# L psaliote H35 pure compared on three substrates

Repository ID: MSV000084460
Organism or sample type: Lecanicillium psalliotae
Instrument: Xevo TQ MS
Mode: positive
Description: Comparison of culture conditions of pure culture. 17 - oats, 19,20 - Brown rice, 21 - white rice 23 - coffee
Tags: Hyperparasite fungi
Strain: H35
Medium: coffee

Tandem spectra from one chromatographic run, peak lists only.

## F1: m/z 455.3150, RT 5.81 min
{"mzs": [354.335,160.077,374.141,414.154,297.276,430.197,411.166],
 "intensities": [999,980,651,533,485,455,419]}

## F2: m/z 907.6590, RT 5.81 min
{"mzs": [249.162,590.402,533.193,373.150,320.160,306.207,651.242,822.412,475.288,362.243,364.218,250.162,590.366,305.982,890.335,824.921,865.526,354.210,539.268,479.253,735.287,231.067,499.196,325.210,859.333,148.088,523.329,891.434],
 "intensities": [999,464,272,259,215,211,198,198,191,191,181,178,176,169,165,148,148,137,137,133,133,128,125,122,120,115,115,115]}

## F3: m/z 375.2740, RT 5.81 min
{"mzs": [249.167,221.133,291.209,209.131,223.147,360.121,305.223,197.133,333.141,293.224,157.101,335.163,337.184,225.159,277.193,306.229,361.153,251.178,336.159,332.131],
 "intensities": [999,959,865,673,656,610,605,577,538,534,450,418,403,389,375,373,371,368,360,346]}

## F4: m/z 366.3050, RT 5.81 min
{"mzs": [310.152,242.093,298.143,270.092,309.280,338.141,349.159,324.170,269.118,338.212,348.108,306.134,292.136,350.141,323.128,255.112,350.179],
 "intensities": [999,902,665,603,577,517,481,475,474,464,441,417,402,383,359,337,334]}

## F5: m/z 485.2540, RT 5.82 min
{"mzs": [160.073,469.169,467.254,470.198,411.194,406.130,191.075,161.079,337.275,439.234,468.171,468.264,339.289,467.314,259.105,483.482],
 "intensities": [999,389,380,346,277,259,256,253,247,240,238,233,223,216,208,204]}

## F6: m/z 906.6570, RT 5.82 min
{"mzs": [249.160,831.434,715.503,449.211,154.121,531.403,305.989,373.287,312.109,493.390,849.737,435.080,888.334,527.155,681.782,281.093,888.512,486.297,755.260,872.450,597.261,504.339,477.311,873.405,578.389,620.480,873.490,806.311],
 "intensities": [999,286,276,252,228,225,211,195,187,187,187,179,179,177,177,177,171,169,163,163,158,155,147,138,131,131,131,130]}

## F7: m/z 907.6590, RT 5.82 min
{"mzs": [249.157,890.398,357.194,320.157,436.298,891.347,718.296,67.061,758.290,671.366,811.515,556.244,356.181,666.424,404.090,776.522,291.171,297.157,410.272,616.350,70.067,104.106,786.309,530.258,762.405,839.328,889.589,190.092],
 "intensities": [999,453,433,377,371,359,322,285,277,270,270,262,260,251,247,243,206,206,202,198,191,191,183,180,180,180,180,168]}

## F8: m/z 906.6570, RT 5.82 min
{"mzs": [249.162,253.197,433.231,515.229,305.978,320.154,104.107,511.456,250.168,679.396,377.319,726.429,730.459,525.231,314.145,610.157,249.144,213.113,496.745,721.381,467.181,362.246,752.450,293.179,483.271,416.140,500.349,182.120],
 "intensities": [999,323,282,282,259,256,252,252,249,248,241,237,226,222,211,211,207,204,200,200,197,193,189,178,178,174,174,172]}

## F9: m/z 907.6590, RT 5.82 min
{"mzs": [249.160,357.190,890.418,475.326,320.161,478.330,868.241,687.131,431.309,882.512,439.300,677.526,86.096,319.225,273.129,888.385,877.400,222.073,439.171,827.827,336.221,483.269,348.288,467.100,642.538,651.232,766.708,385.250],
 "intensities": [999,611,559,558,468,441,441,428,366,361,348,341,326,294,290,281,272,241,232,228,223,219,214,214,214,205,205,201]}

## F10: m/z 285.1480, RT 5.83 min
{"mzs": [181.134,285.152,182.137,152.094,256.154,97.076,105.072],
 "intensities": [999,127,122,103,49,33,31]}

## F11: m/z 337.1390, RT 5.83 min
{"mzs": [295.096,322.144,311.174,322.103,321.120,295.111,320.129,323.138,283.261,321.090,294.147,227.120,319.095,319.139,95.087,309.098,233.104,267.050,309.122,269.127,291.137],
 "intensities": [999,428,310,302,295,294,273,247,239,223,221,215,207,199,198,195,192,183,181,178,177]}

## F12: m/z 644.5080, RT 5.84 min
{"mzs": [644.467,643.377,644.532,643.455,644.303,643.411,644.242,644.395,644.361,644.198],
 "intensities": [999,12,11,11,10,9,9,8,8,7]}
